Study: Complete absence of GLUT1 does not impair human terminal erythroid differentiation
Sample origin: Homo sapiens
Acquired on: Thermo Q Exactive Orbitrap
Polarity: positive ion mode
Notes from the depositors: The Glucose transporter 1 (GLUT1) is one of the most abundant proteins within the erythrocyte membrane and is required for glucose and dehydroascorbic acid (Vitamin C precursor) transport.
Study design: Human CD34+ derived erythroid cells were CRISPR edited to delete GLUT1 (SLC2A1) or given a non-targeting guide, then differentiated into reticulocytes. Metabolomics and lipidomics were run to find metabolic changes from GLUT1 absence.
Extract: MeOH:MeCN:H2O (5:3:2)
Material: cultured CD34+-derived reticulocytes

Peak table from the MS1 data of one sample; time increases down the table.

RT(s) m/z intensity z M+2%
149 561.396 3.9e4 1 -
149 148.087 2.6e4 - -
149 562.326 2.1e4 - -
149 160.074 1.4e4 - -
149 772.582 9.5e3 - -
150 512.415 1.6e5 1 6
150 517.370 5.7e4 1 -
150 688.519 3.4e4 - -
150 480.308 2.5e4 - -
150 540.446 1.6e4 - -
150 693.475 1.6e4 - -
150 502.290 1.0e4 - -
150 468.389 2.4e5 1 -
150 473.344 1.5e5 1 -
150 561.360 5.7e4 - -
150 601.352 5.6e4 - -
150 644.493 5.2e4 1 -
150 496.420 3.9e4 1 -
150 451.362 1.3e4 - -
151 385.292 2.4e5 1 -
151 424.362 2.4e5 1 -
151 408.368 9.5e4 1 -
151 363.310 8.5e4 1 -
151 600.467 6.8e4 1 -
151 452.394 5.9e4 1 -
151 195.123 4.9e4 - -
151 544.339 3.4e4 1 -
151 182.962 2.6e4 - -
151 407.335 2.3e4 - -
151 649.448 2.3e4 - -
151 178.990 1.7e4 - -
151 239.149 1.7e4 - -
151 224.128 1.3e4 - -
151 380.336 2.0e5 1 -
151 123.079 9.9e4 - -
151 82.053 9.2e4 - -
151 605.422 2.6e4 - -
151 401.341 1.4e4 - -
151 538.313 1.3e4 - -
152 341.266 2.0e5 1 -
152 364.341 6.1e4 1 -
152 336.310 5.7e4 1 -
152 151.096 5.4e4 - -
152 280.263 5.0e4 - -
152 150.102 1.7e4 - -
152 508.303 1.6e4 - -
152 84.056 1.1e4 - -
152 798.596 9.7e3 - -
152 96.922 8.5e3 - -
152 144.102 7.1e3 - -
152 86.080 7.1e3 - -
152 115.087 6.0e3 - -
152 169.145 5.9e3 - -
152 175.098 1.2e4 - -
152 320.315 1.0e4 - -
152 107.071 1.0e4 - -
152 398.842 8.2e3 - -
152 318.167 6.8e3 - -
152 109.102 6.8e3 - -
153 336.326 5.1e4 1 -
153 376.318 2.4e4 - -
153 289.177 8.2e3 - -
153 130.050 8.0e3 - -
153 148.097 7.0e3 - -
153 552.329 3.3e4 1 -
153 336.779 6.1e3 - -
153 267.268 5.0e3 - -
154 454.292 1.1e5 1 -
154 690.561 2.5e4 - -
154 476.274 2.4e4 - -
154 772.550 2.3e4 1 -
154 748.616 8.2e3 - -
154 126.091 6.1e3 - -
154 716.521 6.0e3 - -
154 171.099 5.2e3 - -
154 369.297 4.9e3 - -
154 752.557 2.5e5 1 18
154 319.284 4.6e4 1 -
154 794.529 1.4e4 - -
154 862.508 1.3e4 - -
154 382.271 1.2e4 - -
154 833.647 1.0e4 - -
154 119.090 9.4e3 - -
154 508.376 9.0e3 - -
154 552.401 7.2e3 - -
155 806.567 2.0e5 1 -
155 297.240 1.2e5 1 -
155 774.537 6.3e4 1 -
155 744.552 4.1e4 1 -
155 275.258 3.7e4 - -
155 352.320 3.3e4 - -
155 374.302 2.7e4 - -
155 812.542 1.8e4 1 -
155 398.340 1.5e4 - -
155 690.506 9.9e3 - -
155 352.291 9.5e3 - -
155 839.558 6.9e3 - -
155 822.529 6.9e3 - -
155 797.618 5.1e3 - -
155 768.551 1.2e5 1 -
155 828.550 4.8e4 1 -
155 719.540 4.3e4 1 -
155 799.538 7.6e3 - -
155 381.329 6.8e3 - -
155 754.061 6.0e3 - -
155 411.093 5.8e3 - -
156 282.136 1.9e5 2 -
156 563.264 1.1e5 1 -
156 73.066 1.1e5 - -
156 85.065 2.6e4 - -
156 702.535 1.6e4 - -
156 572.334 1.2e4 - -
156 502.291 1.1e4 - -
156 802.535 1.0e4 - -
156 835.602 7.2e3 - -
156 717.589 6.7e3 - -
156 738.541 6.7e3 - -
156 257.136 6.7e3 - -
157 480.308 3.2e4 1 -
157 658.509 2.4e4 1 -
157 383.330 1.1e4 - -
157 818.563 9.6e3 - -
157 279.159 6.3e3 - -
157 453.318 3.9e4 - -
157 413.325 1.6e4 - -
157 311.126 9.2e3 - -
157 200.972 9.1e3 - -
157 108.081 7.4e3 - -
157 798.634 5.5e3 - -
158 102.075 6.5e3 - -
158 570.457 8.2e4 1 -
158 614.483 5.6e4 1 -
158 575.412 3.7e4 1 -
158 390.313 2.5e4 - -
158 619.438 2.2e4 1 -
158 412.295 1.4e4 - -
158 730.571 1.4e4 - -
158 794.059 1.2e4 - -
158 747.569 7.1e3 - -
158 215.089 6.5e3 - -
158 802.567 6.4e3 - -
158 132.102 6.1e3 - -
159 526.431 1.5e5 1 -
159 531.386 5.9e4 1 -
159 326.305 2.9e4 - -
159 820.523 2.2e4 - -
159 180.096 1.6e4 - -
159 175.098 1.3e4 - -
159 872.536 1.3e4 - -
159 755.538 1.3e4 - -
159 184.889 1.1e4 - -
159 200.093 1.0e4 - -
159 482.404 2.2e5 1 6
159 487.360 1.4e5 1 -
159 510.436 3.8e4 1 -
159 520.339 2.5e4 1 -
159 465.378 1.4e4 - -
159 554.462 1.3e4 - -
159 805.051 9.3e3 - -
159 837.680 7.4e3 - -
159 700.526 6.1e3 - -
160 124.051 3.0e4 - -
160 112.063 1.2e4 - -
160 101.067 1.1e4 - -
160 165.077 1.0e4 - -
160 106.040 6.8e3 - -
160 123.075 6.7e3 - -
160 114.066 5.8e3 - -
160 422.383 1.1e5 1 -
160 98.072 6.8e4 - -
160 97.077 6.7e4 - -
160 425.287 5.9e4 - -
160 195.123 4.9e4 - -
160 95.061 4.6e4 - -
160 71.061 3.6e4 - -
160 420.331 1.9e4 - -
160 239.149 1.6e4 - -
160 503.334 1.1e4 - -
160 427.389 1.0e4 - -
160 129.066 8.3e3 - -
160 115.087 8.2e3 - -
160 177.113 8.1e3 - -
160 742.572 7.5e3 - -
160 177.077 7.1e3 - -
160 74.048 7.0e3 - -
160 765.556 7.0e3 - -
161 438.378 2.2e5 1 -
161 151.096 8.2e4 - -
161 466.410 5.2e4 1 -
161 162.907 2.7e4 - -
161 334.331 2.1e4 - -
161 107.071 1.9e4 - -
161 130.086 7.2e3 - -
161 459.308 7.2e3 - -
161 223.063 2.4e5 - -
161 537.149 1.7e5 1 29
161 575.104 1.3e5 1 37
161 355.069 1.2e5 1 16
161 350.326 1.1e5 1 -
161 87.092 1.1e5 - -
